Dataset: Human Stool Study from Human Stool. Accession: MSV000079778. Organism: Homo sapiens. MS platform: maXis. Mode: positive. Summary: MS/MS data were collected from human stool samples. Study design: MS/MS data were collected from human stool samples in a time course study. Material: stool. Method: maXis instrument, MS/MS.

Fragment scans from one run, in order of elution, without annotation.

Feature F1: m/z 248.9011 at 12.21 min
102.0242[0.08]
114.9669[0.08]
115.9608[1.00]
124.0875[0.16]
133.9717[0.21]
134.9832[0.10]
137.9671[0.11]
141.9600[0.09]
156.8878[0.08]
168.9232[0.12]
185.9535[0.15]
188.9032[0.08]
192.9212[0.15]
194.9364[0.08]

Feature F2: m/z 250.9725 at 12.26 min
75.9890[0.07]
97.9947[0.13]
113.9637[0.06]
115.9596[1.00]
131.9726[0.07]
132.8257[0.07]
133.9701[0.30]
142.9803[0.07]
150.8947[0.08]
167.9155[0.08]
185.9226[0.07]
194.9463[0.06]
208.9477[0.11]
232.9422[0.06]

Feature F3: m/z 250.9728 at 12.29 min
50.9420[0.14]
97.9902[0.21]
114.9715[0.14]
115.9601[1.00]
117.9590[0.17]
117.9986[0.18]
133.9698[0.65]
141.9575[0.16]
151.0288[0.14]
151.9835[0.16]
152.9503[0.18]
167.9164[0.29]
177.9103[0.21]
179.0043[0.15]

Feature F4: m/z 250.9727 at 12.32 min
97.9933[0.11]
99.9893[0.10]
113.9679[0.11]
115.9607[1.00]
116.1184[0.09]
116.9662[0.11]
133.9693[0.29]
169.9262[0.16]
178.9139[0.09]
190.9291[0.10]
197.0065[0.09]
226.9677[0.10]
231.8207[0.09]
232.8600[0.10]

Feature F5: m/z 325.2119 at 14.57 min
115.9663[0.07]
147.1137[0.07]
149.0223[0.07]
150.0244[0.07]
152.9986[0.07]
169.1025[0.09]
173.1302[0.07]
185.9877[0.07]
189.0144[0.07]
191.1731[0.07]
210.8906[0.13]
235.9027[0.07]
245.0443[0.07]
325.2123[1.00]

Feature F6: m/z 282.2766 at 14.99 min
111.0796[0.35]
116.9720[0.50]
134.0957[0.65]
143.0851[0.50]
192.8778[0.38]
197.1294[0.45]
199.1077[0.53]
199.8899[0.40]
210.8788[1.00]
220.8704[0.44]
225.1597[0.36]
228.8755[0.55]
228.9045[0.50]
233.9017[0.52]

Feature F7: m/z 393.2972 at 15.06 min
117.0710[0.11]
131.0016[0.13]
133.0543[0.10]
139.0121[0.10]
149.0230[1.00]
150.0305[0.11]
158.9975[0.14]
167.0415[0.14]
173.0116[0.11]
177.0029[0.15]
185.0114[0.10]
194.8634[0.10]
199.0254[0.11]
349.1921[0.19]

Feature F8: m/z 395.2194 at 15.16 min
158.9952[0.47]
167.0374[0.42]
170.9941[0.36]
173.0105[0.79]
174.9916[1.00]
176.9818[0.39]
181.0522[0.38]
184.9845[0.51]
185.0108[0.63]
186.9833[0.38]
187.0249[0.54]
189.0059[0.80]
199.0008[0.52]
331.1743[0.40]

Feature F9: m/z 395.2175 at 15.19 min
143.0011[0.33]
156.9804[0.30]
158.9934[0.76]
167.0339[0.40]
170.9954[0.69]
173.0096[0.58]
174.9907[1.00]
176.9869[0.32]
184.9848[0.39]
185.0096[0.56]
187.0222[0.44]
189.0055[0.75]
199.0004[0.31]
313.1668[0.41]

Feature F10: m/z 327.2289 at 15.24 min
126.9655[0.23]
193.8688[0.23]
194.8683[0.20]
202.8668[0.32]
215.8889[0.23]
222.8795[0.28]
226.8774[0.23]
228.8918[0.28]
233.9014[0.28]
235.8964[0.23]
240.8768[0.29]
243.8890[0.41]
261.9034[0.19]
327.2278[1.00]

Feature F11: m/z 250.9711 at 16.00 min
55.0447[0.09]
96.9510[0.08]
106.1302[0.07]
113.9667[0.16]
115.9595[1.00]
131.9751[0.10]
133.9712[0.34]
150.9334[0.11]
151.9780[0.11]
167.9229[0.10]
168.9196[0.16]
203.9354[0.12]
224.9239[0.07]
233.8923[0.07]

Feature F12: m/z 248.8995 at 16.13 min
113.9636[0.17]
115.9607[1.00]
116.9622[0.15]
133.9715[0.54]
144.9122[0.11]
156.8862[0.11]
167.9207[0.11]
168.9227[0.14]
169.9261[0.11]
171.8907[0.11]
185.9230[0.19]
196.0813[0.11]
198.8578[0.11]
216.9161[0.11]
